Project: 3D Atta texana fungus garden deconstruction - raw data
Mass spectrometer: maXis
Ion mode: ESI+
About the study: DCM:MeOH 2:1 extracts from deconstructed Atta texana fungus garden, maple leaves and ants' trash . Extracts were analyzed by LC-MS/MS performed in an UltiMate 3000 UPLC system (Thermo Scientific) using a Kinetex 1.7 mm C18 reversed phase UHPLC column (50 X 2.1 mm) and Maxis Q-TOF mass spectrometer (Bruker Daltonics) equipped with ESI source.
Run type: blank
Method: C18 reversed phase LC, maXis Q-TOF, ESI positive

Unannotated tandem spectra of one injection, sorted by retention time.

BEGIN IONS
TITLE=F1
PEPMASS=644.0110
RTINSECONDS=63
163.040 6
290.938 5
338.919 6
358.962 7
414.266 5
495.974 5
520.022 7
585.203 5
602.034 13
644.011 100
END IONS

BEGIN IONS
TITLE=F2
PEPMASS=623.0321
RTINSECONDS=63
331.953 13
393.970 20
413.976 15
415.973 14
455.988 19
475.993 24
477.989 41
540.005 100
558.016 34
623.032 100
END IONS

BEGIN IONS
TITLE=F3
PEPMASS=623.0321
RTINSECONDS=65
393.971 19
413.977 13
415.973 11
455.988 19
475.994 22
477.989 36
540.006 94
541.009 12
558.016 29
623.032 100
END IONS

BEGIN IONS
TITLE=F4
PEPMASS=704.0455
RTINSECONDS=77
192.885 5
200.034 6
208.026 6
304.916 5
497.873 6
551.017 6
602.025 15
622.035 10
644.015 100
685.987 6
END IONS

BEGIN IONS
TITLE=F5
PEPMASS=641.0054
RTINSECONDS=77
307.041 21
347.208 21
375.869 33
400.905 23
457.188 22
582.030 22
602.025 100
603.026 40
END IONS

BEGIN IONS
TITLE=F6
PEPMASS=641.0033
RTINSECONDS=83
227.043 10
270.972 11
277.075 12
351.073 11
357.167 11
363.142 11
363.887 12
393.982 10
492.843 14
602.021 100
END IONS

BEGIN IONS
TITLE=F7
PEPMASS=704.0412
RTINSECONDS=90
359.022 13
361.791 7
380.003 7
390.816 8
421.008 7
582.020 9
602.019 14
603.023 8
644.012 100
645.013 13
END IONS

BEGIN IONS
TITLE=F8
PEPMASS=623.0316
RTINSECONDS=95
331.954 9
393.970 18
413.978 12
415.972 11
455.987 17
475.993 21
477.990 34
540.006 91
558.018 30
623.031 100
END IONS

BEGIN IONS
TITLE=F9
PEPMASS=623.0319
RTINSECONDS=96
393.971 22
413.977 13
415.972 13
455.987 17
475.994 19
477.989 36
540.006 87
541.010 11
558.017 30
623.032 100
END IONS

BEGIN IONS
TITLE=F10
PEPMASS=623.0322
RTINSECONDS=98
393.971 21
413.976 14
415.973 16
455.987 18
475.993 24
477.989 37
540.006 100
541.010 13
558.016 32
623.032 97
END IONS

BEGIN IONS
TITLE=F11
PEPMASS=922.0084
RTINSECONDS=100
185.045 6
265.102 5
299.112 8
412.914 6
622.007 9
644.018 8
789.989 12
801.699 5
922.010 100
END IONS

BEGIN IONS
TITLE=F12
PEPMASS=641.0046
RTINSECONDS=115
231.061 34
283.083 36
444.917 45
448.048 33
455.993 43
518.015 40
538.875 31
582.035 39
602.026 100
603.032 44
END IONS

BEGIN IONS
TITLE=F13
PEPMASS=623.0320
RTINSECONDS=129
393.971 21
413.978 14
415.972 12
455.988 17
475.993 20
477.989 40
540.006 100
541.009 12
558.017 32
623.032 98
END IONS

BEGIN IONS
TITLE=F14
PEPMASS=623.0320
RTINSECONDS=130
393.969 19
413.977 14
415.972 12
455.986 18
475.993 22
477.990 37
540.005 95
541.006 12
558.016 33
623.032 100
END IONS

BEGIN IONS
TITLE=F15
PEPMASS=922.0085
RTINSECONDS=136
260.086 6
278.974 6
305.135 8
320.039 5
325.904 6
528.876 5
544.046 7
612.441 6
626.371 7
922.007 100
END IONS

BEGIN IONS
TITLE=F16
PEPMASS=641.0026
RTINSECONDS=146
271.934 30
277.109 33
360.334 27
400.844 32
412.022 28
439.973 26
537.121 26
582.018 32
602.025 100
617.965 30
END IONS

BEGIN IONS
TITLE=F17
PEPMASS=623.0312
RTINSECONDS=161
393.970 18
413.978 12
415.973 11
455.987 18
475.992 20
477.990 40
540.006 98
541.009 10
558.018 29
623.032 100
END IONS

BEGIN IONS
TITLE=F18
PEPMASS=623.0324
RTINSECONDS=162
331.954 14
393.971 23
413.977 15
415.971 13
455.986 20
475.993 25
477.990 38
540.007 100
558.015 35
623.032 99
END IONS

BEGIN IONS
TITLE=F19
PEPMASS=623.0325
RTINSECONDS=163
393.971 24
413.978 15
415.973 13
455.987 18
475.994 23
477.990 38
540.007 99
541.007 12
558.017 33
623.032 100
END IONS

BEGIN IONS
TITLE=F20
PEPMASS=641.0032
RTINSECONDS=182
206.965 12
233.069 16
290.935 11
290.993 11
316.090 13
436.866 11
557.135 14
575.943 12
602.026 100
603.025 13
END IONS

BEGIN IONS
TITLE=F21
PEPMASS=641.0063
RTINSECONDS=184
231.042 17
302.961 16
333.292 18
484.874 15
494.133 20
539.997 22
540.222 15
602.023 100
603.036 24
641.006 46
END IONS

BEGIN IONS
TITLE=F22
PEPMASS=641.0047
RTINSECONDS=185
175.119 28
197.088 20
263.123 18
359.976 18
371.141 19
412.969 21
460.903 18
467.975 19
517.999 22
602.023 100
END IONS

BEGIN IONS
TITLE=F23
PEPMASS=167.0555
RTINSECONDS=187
103.055 33
120.082 61
122.082 27
131.978 18
133.013 68
134.018 24
137.008 17
138.054 17
151.024 100
152.024 24
END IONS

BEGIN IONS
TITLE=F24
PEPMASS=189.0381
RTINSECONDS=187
119.087 6
133.015 8
149.051 5
150.048 7
151.022 44
156.053 6
167.054 14
169.036 100
170.038 5
177.011 5
END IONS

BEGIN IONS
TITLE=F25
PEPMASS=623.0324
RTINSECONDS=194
331.955 13
393.971 23
413.977 15
415.972 16
455.986 22
475.994 22
477.989 41
540.006 97
558.017 34
623.031 100
END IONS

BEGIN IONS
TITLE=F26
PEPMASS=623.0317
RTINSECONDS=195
393.971 20
413.977 13
415.973 11
455.988 19
475.994 21
477.989 36
540.006 100
541.011 12
558.017 30
623.032 91
END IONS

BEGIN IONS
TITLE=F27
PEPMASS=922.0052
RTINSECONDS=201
211.126 6
235.120 6
303.128 6
429.919 7
510.062 6
622.026 10
686.920 8
731.454 6
751.979 6
922.014 100
END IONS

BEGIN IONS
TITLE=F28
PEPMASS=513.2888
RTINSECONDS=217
171.146 36
172.151 13
217.131 27
245.116 100
342.185 27
343.186 14
356.160 12
358.205 19
427.268 13
455.264 54
END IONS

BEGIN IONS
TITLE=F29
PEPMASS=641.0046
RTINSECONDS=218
205.119 30
227.119 38
285.099 40
288.043 37
309.967 37
319.136 30
353.017 42
602.027 100
END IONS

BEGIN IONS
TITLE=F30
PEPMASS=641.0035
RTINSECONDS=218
285.104 15
298.178 17
352.817 21
388.855 15
455.036 17
463.004 16
505.492 18
566.334 17
602.024 100
641.009 51
END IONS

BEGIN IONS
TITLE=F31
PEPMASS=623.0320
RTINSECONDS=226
393.972 23
413.977 16
415.970 14
455.986 19
475.994 26
477.989 40
540.006 100
541.010 10
558.017 35
623.033 96
END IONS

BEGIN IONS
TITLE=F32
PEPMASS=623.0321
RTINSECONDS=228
393.971 24
413.977 15
415.972 17
455.987 24
475.993 23
477.990 40
540.006 100
541.008 12
558.017 38
623.031 100
END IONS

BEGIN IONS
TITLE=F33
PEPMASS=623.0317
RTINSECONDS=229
331.954 13
393.970 24
413.976 15
415.973 14
455.988 20
475.995 24
477.990 39
540.006 100
558.018 34
623.033 90
END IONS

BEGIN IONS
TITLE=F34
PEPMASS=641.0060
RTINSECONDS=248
195.137 28
211.147 29
344.191 34
355.105 37
399.000 31
405.177 29
419.873 32
429.133 33
582.004 34
602.028 100
END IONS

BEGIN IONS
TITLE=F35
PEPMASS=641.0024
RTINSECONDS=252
211.143 14
239.135 17
257.087 15
261.029 13
300.893 13
301.022 13
543.217 13
556.993 13
602.021 100
603.041 13
END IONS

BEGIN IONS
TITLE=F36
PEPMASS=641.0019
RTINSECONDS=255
193.080 25
327.190 25
350.157 24
391.119 21
395.481 26
414.696 31
468.308 23
489.151 21
602.020 100
603.027 25
END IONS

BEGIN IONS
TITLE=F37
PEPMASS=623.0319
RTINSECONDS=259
331.953 13
393.970 22
413.976 14
415.974 14
455.989 20
475.993 22
477.990 43
540.006 100
558.017 30
623.032 92
END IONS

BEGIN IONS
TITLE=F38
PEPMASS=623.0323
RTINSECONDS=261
331.955 12
393.971 25
413.977 16
415.972 15
455.987 18
475.993 23
477.990 38
540.006 100
558.016 36
623.033 89
END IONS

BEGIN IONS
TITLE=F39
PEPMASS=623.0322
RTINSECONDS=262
331.955 14
393.970 23
413.977 18
415.972 15
455.989 16
475.994 24
477.989 40
540.006 100
558.017 35
623.032 100
END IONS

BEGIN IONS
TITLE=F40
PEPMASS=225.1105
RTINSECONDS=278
121.997 22
152.064 18
169.034 25
176.026 17
189.019 21
191.000 47
207.031 100
208.036 46
209.007 24
210.010 22
END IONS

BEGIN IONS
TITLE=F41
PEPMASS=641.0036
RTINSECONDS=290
133.969 33
230.051 29
253.043 30
276.059 29
407.060 30
418.259 26
537.026 29
547.989 26
551.081 32
602.016 100
END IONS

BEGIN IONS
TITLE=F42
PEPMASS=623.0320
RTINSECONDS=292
393.969 22
413.977 16
415.971 12
455.988 20
475.993 25
477.989 36
540.006 96
541.010 12
558.016 32
623.032 100
END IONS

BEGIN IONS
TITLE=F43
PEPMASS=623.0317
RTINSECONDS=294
331.954 13
393.971 22
413.977 13
415.973 15
455.987 19
475.994 21
477.988 38
540.006 100
558.016 29
623.032 90
END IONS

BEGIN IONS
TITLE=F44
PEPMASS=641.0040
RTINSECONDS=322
135.116 43
170.080 46
231.016 47
231.132 44
289.017 51
306.212 44
435.201 38
437.202 77
517.987 49
602.021 100
END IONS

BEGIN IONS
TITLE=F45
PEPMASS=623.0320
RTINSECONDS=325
331.954 14
393.970 22
413.976 17
415.973 14
455.987 20
475.994 26
477.989 44
540.006 100
558.016 33
623.032 84
END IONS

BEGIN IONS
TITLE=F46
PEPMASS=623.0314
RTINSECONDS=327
331.954 15
393.971 24
413.978 15
415.973 15
455.987 20
475.993 25
477.990 39
540.007 100
558.019 31
623.032 94
END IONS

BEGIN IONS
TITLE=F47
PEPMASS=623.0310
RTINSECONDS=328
331.953 14
393.971 24
413.976 14
415.971 12
455.988 21
475.994 23
477.992 36
540.007 100
558.017 33
623.032 87
END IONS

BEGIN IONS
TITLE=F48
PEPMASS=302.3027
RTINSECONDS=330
102.090 4
106.086 8
111.043 6
237.969 4
242.052 4
245.119 5
247.134 6
284.294 24
285.292 8
302.305 100
END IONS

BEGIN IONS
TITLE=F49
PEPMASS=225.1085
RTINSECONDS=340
169.029 24
191.008 41
196.982 46
207.031 90
208.033 42
209.013 100
210.006 27
210.033 29
212.009 25
213.002 44
END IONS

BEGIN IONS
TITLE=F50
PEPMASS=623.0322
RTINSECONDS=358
331.953 13
393.970 25
413.976 17
415.975 12
455.988 19
475.993 22
477.990 37
540.005 100
558.016 30
623.031 78
END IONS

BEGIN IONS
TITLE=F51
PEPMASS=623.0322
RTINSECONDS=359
393.971 25
413.976 15
415.972 13
455.987 21
475.993 26
477.989 40
540.007 100
541.009 15
558.015 32
623.032 94
END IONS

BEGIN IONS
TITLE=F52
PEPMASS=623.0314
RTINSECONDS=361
393.970 24
413.978 16
415.973 16
455.987 24
475.993 24
477.990 42
540.006 100
541.010 14
558.018 30
623.032 88
END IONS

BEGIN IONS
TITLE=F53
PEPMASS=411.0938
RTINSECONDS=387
116.975 2
214.032 2
223.062 2
225.057 7
226.039 4
226.058 5
227.040 11
228.042 6
302.064 2
411.094 100
END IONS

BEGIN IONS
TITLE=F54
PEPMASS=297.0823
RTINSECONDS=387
225.044 35
227.039 7
265.020 15
267.000 57
267.999 11
268.996 9
281.050 18
283.030 100
284.032 31
285.025 12
END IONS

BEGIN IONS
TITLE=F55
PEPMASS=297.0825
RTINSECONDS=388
225.042 13
227.022 6
265.021 6
266.999 30
268.001 11
281.054 18
282.054 5
283.031 100
284.032 19
285.028 6
END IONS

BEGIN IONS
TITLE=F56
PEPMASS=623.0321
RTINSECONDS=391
351.961 14
393.971 25
413.976 19
415.972 15
455.987 23
475.993 29
477.988 40
540.006 100
558.017 33
623.032 84
END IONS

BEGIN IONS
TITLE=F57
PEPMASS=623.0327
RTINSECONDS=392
393.971 24
413.976 19
415.974 18
455.988 24
475.994 25
477.989 42
540.006 100
541.009 14
558.016 38
623.032 86
END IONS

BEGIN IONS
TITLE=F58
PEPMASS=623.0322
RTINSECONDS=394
393.971 27
413.978 16
415.975 16
455.987 23
475.993 27
477.989 39
540.006 100
541.010 13
558.015 36
623.032 94
END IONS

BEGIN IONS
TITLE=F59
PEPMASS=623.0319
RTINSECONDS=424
331.953 15
393.969 22
413.975 15
415.973 15
455.989 20
475.994 23
477.990 37
540.006 100
558.018 33
623.032 92
END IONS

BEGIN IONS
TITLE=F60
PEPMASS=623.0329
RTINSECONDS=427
331.954 14
393.971 20
413.976 14
415.973 14
455.988 23
475.995 23
477.989 42
540.007 100
558.017 36
623.032 87
END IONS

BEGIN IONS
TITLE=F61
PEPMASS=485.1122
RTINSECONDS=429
223.063 7
225.044 19
226.045 13
227.040 16
287.006 6
299.061 8
300.062 9
301.060 20
302.064 7
485.113 100
END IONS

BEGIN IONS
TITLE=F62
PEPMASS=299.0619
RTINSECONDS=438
225.043 27
226.045 9
265.019 13
266.999 61
268.000 20
281.051 19
283.031 98
284.032 32
285.030 15
299.062 100
END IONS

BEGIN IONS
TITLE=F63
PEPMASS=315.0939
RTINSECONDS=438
225.043 79
226.043 22
265.020 17
267.000 66
268.001 23
283.031 100
284.030 32
285.026 19
299.063 78
300.064 24
END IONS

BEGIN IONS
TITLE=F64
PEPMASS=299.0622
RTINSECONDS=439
225.042 41
265.018 18
266.997 74
268.001 15
281.048 14
282.052 16
283.030 100
284.032 42
285.030 23
299.064 90
END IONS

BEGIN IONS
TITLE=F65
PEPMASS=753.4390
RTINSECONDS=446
129.055 7
236.097 7
265.139 6
363.265 7
398.157 6
411.365 10
423.229 7
481.274 10
495.261 9
753.440 100
END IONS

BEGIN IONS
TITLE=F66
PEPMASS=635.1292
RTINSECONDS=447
204.059 4
223.062 6
225.045 4
227.040 6
299.063 6
301.057 4
355.069 6
356.073 6
357.066 11
635.131 100
END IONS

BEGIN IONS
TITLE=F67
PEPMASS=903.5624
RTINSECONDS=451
503.254 17
537.250 29
538.254 33
539.258 19
565.245 32
581.271 23
607.253 26
625.267 100
626.273 39
903.568 50
END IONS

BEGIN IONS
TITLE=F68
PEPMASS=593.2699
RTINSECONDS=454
133.102 5
140.075 5
196.875 4
267.137 4
299.064 5
460.227 11
505.211 6
533.252 25
534.252 13
593.273 100
END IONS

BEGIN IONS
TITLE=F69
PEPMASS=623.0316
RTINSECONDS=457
331.952 17
393.970 26
413.976 17
415.970 16
455.987 28
475.994 23
477.989 43
540.005 100
558.016 34
623.032 81
END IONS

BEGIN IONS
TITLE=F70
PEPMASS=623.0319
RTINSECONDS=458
393.969 24
413.976 17
415.972 14
455.987 23
475.991 23
477.989 40
540.006 100
541.010 12
558.017 32
623.032 89
END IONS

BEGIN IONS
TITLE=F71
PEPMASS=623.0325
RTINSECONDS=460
331.954 16
393.971 28
413.978 15
415.973 17
455.988 23
475.993 25
477.989 35
540.006 100
558.018 34
623.033 84
END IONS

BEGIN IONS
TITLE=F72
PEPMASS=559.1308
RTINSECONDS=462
223.063 6
224.064 4
225.047 7
227.041 6
287.008 6
299.063 6
300.063 5
301.060 9
357.068 10
559.131 100
END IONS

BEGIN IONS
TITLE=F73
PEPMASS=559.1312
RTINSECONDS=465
223.066 19
224.064 10
225.047 11
227.039 14
285.014 12
299.066 20
300.062 10
301.063 20
357.065 12
559.132 100
END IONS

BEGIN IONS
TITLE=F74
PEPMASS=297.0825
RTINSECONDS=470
225.043 33
248.988 6
265.020 14
266.999 54
268.000 12
281.051 22
282.052 6
283.030 100
284.031 24
285.029 14
END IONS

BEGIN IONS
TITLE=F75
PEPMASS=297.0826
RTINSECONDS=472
225.046 32
227.019 6
248.987 10
265.018 16
266.998 43
268.995 8
281.049 15
283.031 100
284.030 26
285.027 12
END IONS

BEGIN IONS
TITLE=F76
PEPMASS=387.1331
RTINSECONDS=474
147.066 7
149.045 23
167.055 100
168.056 11
225.043 9
281.053 12
283.032 17
299.062 86
300.062 16
301.062 12
END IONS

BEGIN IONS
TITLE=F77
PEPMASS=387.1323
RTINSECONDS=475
147.066 5
149.045 24
167.056 100
168.056 9
225.044 7
281.053 11
283.030 16
299.062 70
300.063 15
301.060 7
END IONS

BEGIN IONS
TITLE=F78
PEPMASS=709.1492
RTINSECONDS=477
223.066 9
225.050 5
285.014 6
299.063 6
301.057 5
355.067 5
356.071 9
357.070 12
358.068 7
709.147 100
END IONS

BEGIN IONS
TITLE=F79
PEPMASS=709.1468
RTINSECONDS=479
225.061 12
255.209 8
275.250 8
300.062 10
356.065 13
357.072 16
361.024 10
374.080 8
707.465 10
709.150 100
END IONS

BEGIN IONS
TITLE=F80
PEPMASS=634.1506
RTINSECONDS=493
223.064 6
224.064 5
225.058 6
287.008 5
301.060 6
356.071 6
357.069 11
358.069 11
359.065 5
634.149 100
END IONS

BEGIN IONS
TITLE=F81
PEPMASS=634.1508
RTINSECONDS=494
223.063 9
224.065 8
225.047 6
299.061 7
300.063 7
301.060 9
357.067 14
358.068 12
361.028 7
634.150 100
END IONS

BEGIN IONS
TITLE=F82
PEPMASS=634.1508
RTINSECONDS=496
149.044 12
167.056 21
168.060 13
224.061 10
225.064 10
300.065 10
301.059 11
356.074 10
358.072 11
634.150 100
END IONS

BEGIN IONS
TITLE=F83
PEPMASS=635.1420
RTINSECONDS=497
137.134 6
167.055 7
189.162 4
287.017 6
357.064 4
359.072 5
478.285 5
542.221 4
633.152 100
635.145 52
END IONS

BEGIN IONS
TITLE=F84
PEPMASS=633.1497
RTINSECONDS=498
223.064 10
227.041 8
285.017 6
286.014 9
299.068 8
300.064 7
355.065 16
357.072 16
358.064 9
633.149 100
END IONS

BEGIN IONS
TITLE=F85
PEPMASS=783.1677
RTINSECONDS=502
184.073 100
185.078 5
783.164 12
END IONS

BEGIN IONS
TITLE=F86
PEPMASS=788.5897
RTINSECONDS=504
184.073 100
785.164 16
786.163 16
END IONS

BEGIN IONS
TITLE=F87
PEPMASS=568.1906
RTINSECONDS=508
167.055 16
223.064 33
225.043 30
237.079 100
238.080 25
285.010 25
299.062 86
300.062 23
355.070 40
359.028 13
END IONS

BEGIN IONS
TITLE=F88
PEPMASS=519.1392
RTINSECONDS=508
149.045 9
167.056 46
225.043 23
239.094 11
281.050 16
283.032 12
299.062 100
300.062 24
301.060 10
344.978 24
END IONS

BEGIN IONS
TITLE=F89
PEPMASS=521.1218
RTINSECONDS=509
167.055 30
223.064 41
225.043 90
226.044 16
227.038 11
281.051 15
299.062 100
300.062 32
301.059 13
344.979 10
END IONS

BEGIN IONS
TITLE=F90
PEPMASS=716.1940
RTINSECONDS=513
239.101 9
282.281 11
306.281 11
355.067 15
411.361 9
575.505 100
576.511 25
577.509 10
701.584 14
714.661 10
END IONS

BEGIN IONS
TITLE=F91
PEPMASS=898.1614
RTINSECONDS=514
503.249 24
521.267 11
537.251 28
538.261 38
565.247 48
606.230 10
607.257 8
624.259 12
625.266 100
885.548 12
END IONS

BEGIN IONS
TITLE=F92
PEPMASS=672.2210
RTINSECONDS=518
167.055 73
168.056 30
225.043 41
239.095 51
241.093 29
299.064 34
359.027 82
360.030 73
361.026 100
362.027 38
END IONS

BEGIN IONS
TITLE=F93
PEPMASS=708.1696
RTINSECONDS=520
223.063 6
299.062 7
300.062 6
301.060 8
355.070 7
356.070 9
357.068 13
358.068 8
361.026 7
708.169 100
END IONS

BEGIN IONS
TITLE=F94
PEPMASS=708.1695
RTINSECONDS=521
225.048 9
285.006 10
299.062 21
300.063 14
301.059 20
355.068 11
357.072 22
358.070 10
361.028 12
708.169 100
END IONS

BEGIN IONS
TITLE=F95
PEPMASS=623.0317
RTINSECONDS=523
393.970 22
413.980 13
415.973 12
455.990 17
475.995 23
477.988 36
540.006 100
541.007 14
558.014 28
623.033 97
END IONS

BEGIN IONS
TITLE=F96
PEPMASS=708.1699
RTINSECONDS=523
223.062 22
225.056 14
287.006 14
301.058 25
356.065 13
357.065 23
358.061 15
359.027 15
359.052 11
708.168 100
END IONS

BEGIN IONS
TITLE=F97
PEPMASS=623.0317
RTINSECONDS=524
331.952 14
393.971 19
413.976 14
415.970 18
455.986 24
475.992 19
477.989 36
540.005 100
558.018 31
623.033 97
END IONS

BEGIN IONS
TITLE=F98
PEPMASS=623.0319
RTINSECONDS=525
331.954 10
393.971 22
413.975 13
415.974 15
455.987 18
475.994 25
477.991 33
540.005 100
558.016 29
623.032 96
END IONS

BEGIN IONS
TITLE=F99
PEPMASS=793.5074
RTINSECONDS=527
167.062 1
184.072 2
201.114 2
299.064 1
313.235 3
481.275 5
535.318 4
681.379 3
682.385 2
793.506 100
END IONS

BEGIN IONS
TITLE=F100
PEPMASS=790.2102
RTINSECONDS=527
135.115 9
184.072 100
201.110 31
313.236 61
355.076 10
401.213 27
402.224 12
481.286 9
513.336 12
681.385 15
END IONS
